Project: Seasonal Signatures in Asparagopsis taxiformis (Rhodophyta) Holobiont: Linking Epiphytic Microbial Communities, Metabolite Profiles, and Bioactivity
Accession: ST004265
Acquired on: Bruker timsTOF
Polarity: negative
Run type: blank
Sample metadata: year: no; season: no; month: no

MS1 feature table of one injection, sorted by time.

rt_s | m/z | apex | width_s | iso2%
429 | 470.8403 | 1.8e3 | 38 | -
430 | 373.8859 | 2.0e3 | 35 | -
430 | 670.7583 | 1.9e3 | 42 | -
431 | 184.9682 | 1.6e3 | 45 | -
432 | 204.9711 | 2.3e3 | 77 | -
432 | 428.8527 | 1.7e3 | 33 | -
433 | 270.9430 | 3.0e3 | 165 | -
433 | 160.9497 | 2.4e3 | 38 | -
434 | 450.8399 | 1.9e3 | 30 | -
435 | 344.8784 | 1.9e3 | 44 | -
435 | 474.8487 | 1.7e3 | 35 | -
436 | 564.7926 | 2.0e3 | 45 | -
436 | 425.8482 | 2.0e3 | 37 | -
439 | 397.8605 | 1.9e3 | 31 | -
443 | 291.8963 | 1.6e3 | 25 | -
443 | 476.8368 | 1.5e3 | 33 | -
444 | 330.8800 | 2.2e3 | 112 | -
444 | 304.9015 | 1.8e3 | 42 | -
445 | 311.8934 | 1.6e3 | 28 | -
446 | 446.8405 | 1.6e3 | 20 | -
447 | 272.8839 | 1.9e3 | 62 | -
448 | 376.8664 | 1.8e3 | 33 | -
451 | 370.8733 | 3.1e3 | 88 | -
451 | 436.8436 | 2.7e3 | 110 | -
452 | 224.9164 | 3.1e3 | 78 | -
454 | 426.8417 | 1.6e3 | 24 | -
456 | 452.8169 | 1.5e3 | 31 | -
457 | 264.9088 | 2.9e3 | 92 | -
461 | 158.9444 | 1.6e3 | 47 | -
466 | 176.9364 | 2.1e3 | 30 | -
467 | 142.9964 | 2.0e3 | 70 | -
469 | 260.8928 | 2.1e3 | 48 | -
476 | 217.0036 | 1.6e3 | 76 | -
477 | 141.0171 | 4.2e3 | 170 | -
511 | 286.8917 | 1.8e3 | 11 | -
512 | 246.9306 | 1.7e3 | 63 | -
515 | 288.8879 | 2.7e3 | 92 | -
516 | 364.8748 | 2.9e3 | 72 | -
518 | 344.8781 | 2.7e3 | 64 | -
520 | 397.8603 | 2.6e3 | 61 | -
520 | 144.9651 | 2.1e3 | 140 | -
521 | 291.8964 | 2.9e3 | 53 | -
522 | 221.0673 | 1.9e3 | 14 | -
524 | 500.8159 | 2.4e3 | 75 | -
525 | 239.0780 | 9.5e3 | 17 | -
525 | 261.0599 | 2.5e3 | 15 | -
527 | 293.1765 | 5.3e4 | 7 | -
527 | 236.1059 | 1.4e4 | 7 | -
527 | 221.1546 | 8.7e3 | 7 | -
527 | 220.1470 | 8.5e3 | 7 | -
527 | 315.1582 | 3.6e3 | 7 | -
527 | 461.1147 | 1.6e3 | 5 | -
529 | 434.8490 | 3.0e3 | 91 | -
531 | 222.9154 | 4.0e3 | 93 | -
532 | 328.8810 | 4.2e3 | 95 | -
533 | 355.8736 | 1.7e3 | 32 | -
533 | 372.8629 | 1.6e3 | 56 | -
534 | 456.8352 | 3.8e3 | 66 | -
534 | 458.8285 | 2.4e3 | 102 | -
534 | 401.8707 | 1.9e3 | 71 | -
534 | 184.9681 | 1.7e3 | 78 | -
535 | 408.8559 | 2.2e3 | 77 | -
535 | 425.8463 | 1.8e3 | 30 | -
535 | 306.8978 | 1.6e3 | 45 | -
537 | 416.8999 | 2.1e3 | 84 | -
537 | 470.8382 | 1.8e3 | 62 | -
537 | 564.7928 | 1.8e3 | 57 | -
538 | 394.8516 | 4.5e3 | 81 | -
538 | 417.8581 | 2.8e3 | 64 | -
539 | 416.8424 | 5.5e3 | 77 | -
539 | 347.8871 | 4.4e3 | 70 | -
539 | 311.8927 | 2.5e3 | 75 | -
540 | 246.9429 | 2.1e3 | 93 | -
540 | 523.8210 | 1.8e3 | 32 | -
541 | 440.8609 | 7.9e3 | 78 | -
541 | 375.8703 | 2.0e3 | 68 | -
542 | 612.7975 | 3.9e3 | 57 | -
542 | 522.8066 | 2.4e3 | 76 | -
542 | 450.8406 | 2.3e3 | 61 | -
544 | 628.7712 | 1.7e3 | 42 | -
544 | 410.8258 | 1.6e3 | 16 | -
545 | 384.8765 | 1.9e3 | 66 | -
545 | 556.8020 | 1.5e3 | 49 | -
546 | 209.1549 | 3.1e3 | 5 | -
548 | 367.8832 | 4.4e3 | 61 | -
548 | 562.7998 | 1.7e3 | 47 | -
548 | 824.7258 | 1.5e3 | 40 | -
549 | 204.9136 | 5.3e3 | 93 | -
549 | 244.9063 | 4.2e3 | 91 | -
549 | 546.8257 | 2.4e3 | 61 | -
549 | 450.8335 | 1.6e3 | 13 | -
550 | 235.1217 | 1.6e4 | 7 | -
550 | 221.1547 | 9.8e3 | 7 | -
550 | 292.1919 | 7.9e3 | 7 | -
552 | 277.1846 | 1.2e4 | 8 | -
553 | 140.9784 | 4.5e3 | 82 | -
553 | 206.1555 | 2.1e3 | 6 | -
553 | 114.9341 | 1.8e3 | 12 | -
554 | 118.9519 | 2.4e3 | 103 | -
554 | 368.8841 | 1.7e3 | 30 | -
555 | 297.1535 | 2.3e3 | 5 | -
556 | 265.1487 | 5.6e3 | 5 | -
556 | 506.8329 | 5.3e3 | 74 | -
557 | 122.9677 | 1.2e4 | 99 | -
557 | 166.9576 | 2.5e3 | 98 | -
558 | 291.2005 | 8.5e3 | 8 | -
558 | 244.8753 | 1.8e3 | 46 | -
561 | 311.1693 | 5.6e3 | 7 | -
563 | 309.1741 | 1.9e3 | 4 | -
564 | 305.2163 | 5.7e3 | 8 | -
567 | 325.1849 | 6.1e3 | 7 | -
568 | 286.8913 | 3.1e3 | 61 | -
569 | 319.2316 | 2.4e3 | 7 | -
571 | 274.1817 | 2.5e3 | 4 | -
572 | 392.8566 | 2.3e3 | 62 | -
574 | 339.2009 | 4.7e3 | 6 | -
578 | 199.1709 | 3.1e3 | 5 | -
579 | 473.2828 | 7.4e3 | 5 | -
579 | 246.8987 | 3.7e3 | 58 | -
582 | 269.2489 | 9.4e3 | 14 | -
585 | 535.2122 | 2.8e3 | 39 | -
585 | 180.9266 | 1.9e3 | 57 | -
586 | 681.6237 | 3.0e3 | 80 | -
586 | 470.2425 | 1.6e3 | 22 | -
588 | 225.1861 | 2.6e3 | 7 | -
588 | 575.2049 | 1.8e3 | 33 | -
590 | 284.2672 | 1.5e3 | 10 | -
593 | 213.1861 | 2.1e3 | 7 | -
594 | 469.2397 | 4.8e3 | 36 | -
594 | 511.2512 | 1.8e3 | 41 | -
594 | 156.9551 | 1.7e3 | 38 | -
594 | 119.9471 | 1.7e3 | 77 | -
595 | 468.2892 | 3.7e3 | 58 | -
595 | 487.2055 | 2.0e3 | 33 | -
596 | 429.2475 | 7.7e3 | 42 | -
596 | 365.1644 | 7.0e3 | 65 | 18
596 | 489.2687 | 3.4e3 | 41 | -
596 | 239.0604 | 1.8e3 | 7 | -
596 | 447.2571 | 1.6e3 | 24 | -
596 | 701.3277 | 1.6e3 | 45 | -
598 | 407.2657 | 5.9e4 | 59 | 11
598 | 465.2246 | 3.4e3 | 56 | -
599 | 467.2868 | 1.2e4 | 57 | -
599 | 419.1518 | 2.1e3 | 49 | -
600 | 443.1418 | 1.9e3 | 14 | -
602 | 239.2020 | 6.2e3 | 7 | -
604 | 700.3245 | 4.0e3 | 56 | -
604 | 327.1797 | 2.1e3 | 35 | -
605 | 205.1599 | 9.8e4 | 7 | -
608 | 369.2808 | 4.2e3 | 52 | -
608 | 116.9725 | 2.4e3 | 98 | -
609 | 227.2019 | 4.9e4 | 7 | -
612 | 516.2885 | 1.5e3 | 25 | -
613 | 295.2645 | 7.4e4 | 9 | 3
613 | 716.5967 | 7.1e3 | 57 | -
613 | 719.6023 | 1.8e3 | 43 | -
614 | 680.6202 | 6.0e3 | 82 | -
618 | 467.2304 | 3.6e3 | 53 | -
618 | 343.2679 | 2.0e3 | 50 | -
618 | 687.3126 | 1.5e3 | 29 | -
619 | 253.2176 | 9.9e4 | 6 | -
619 | 305.1977 | 3.2e4 | 31 | 9
619 | 726.6250 | 1.8e3 | 29 | -
620 | 672.2932 | 4.9e3 | 19 | -
620 | 312.2914 | 3.5e3 | 45 | -
620 | 351.2031 | 1.5e3 | 16 | -
622 | 658.2777 | 5.0e3 | 20 | -
622 | 534.3542 | 3.8e3 | 43 | -
622 | 357.3201 | 1.7e3 | 40 | -
623 | 446.2419 | 3.4e3 | 51 | -
623 | 653.4595 | 3.2e3 | 38 | 52
623 | 435.2969 | 1.6e3 | 31 | -
624 | 353.3065 | 1.3e4 | 6 | -
624 | 449.2947 | 7.6e3 | 32 | -
624 | 579.3579 | 2.4e3 | 25 | -
624 | 535.4077 | 1.9e3 | 47 | -
624 | 717.4739 | 1.6e3 | 28 | -
625 | 443.2424 | 2.3e4 | 54 | -
625 | 375.2938 | 2.3e4 | 30 | 7
625 | 533.4066 | 1.4e4 | 41 | -
625 | 474.3879 | 1.3e4 | 41 | 10
625 | 405.2864 | 3.7e3 | 47 | -
625 | 689.5798 | 1.9e3 | 24 | -
625 | 571.5121 | 1.8e3 | 6 | -
625 | 611.3299 | 1.7e3 | 31 | -
625 | 387.2473 | 1.6e3 | 34 | -
627 | 241.2177 | 6.6e4 | 7 | -
627 | 389.3095 | 5.9e4 | 42 | -
627 | 453.2709 | 7.7e3 | 48 | -
627 | 617.4827 | 7.6e3 | 32 | 25
627 | 587.3396 | 6.1e3 | 33 | 55
627 | 641.5730 | 6.0e3 | 47 | 25
627 | 701.5941 | 5.9e3 | 38 | 30
627 | 281.2489 | 4.9e3 | 46 | -
627 | 718.5993 | 3.3e3 | 57 | -
627 | 100.9337 | 2.4e3 | 38 | -
627 | 593.3740 | 1.8e3 | 33 | -
627 | 468.2339 | 1.6e3 | 41 | -
627 | 236.1059 | 1.5e3 | 61 | -
628 | 329.2885 | 1.1e5 | 47 | 6
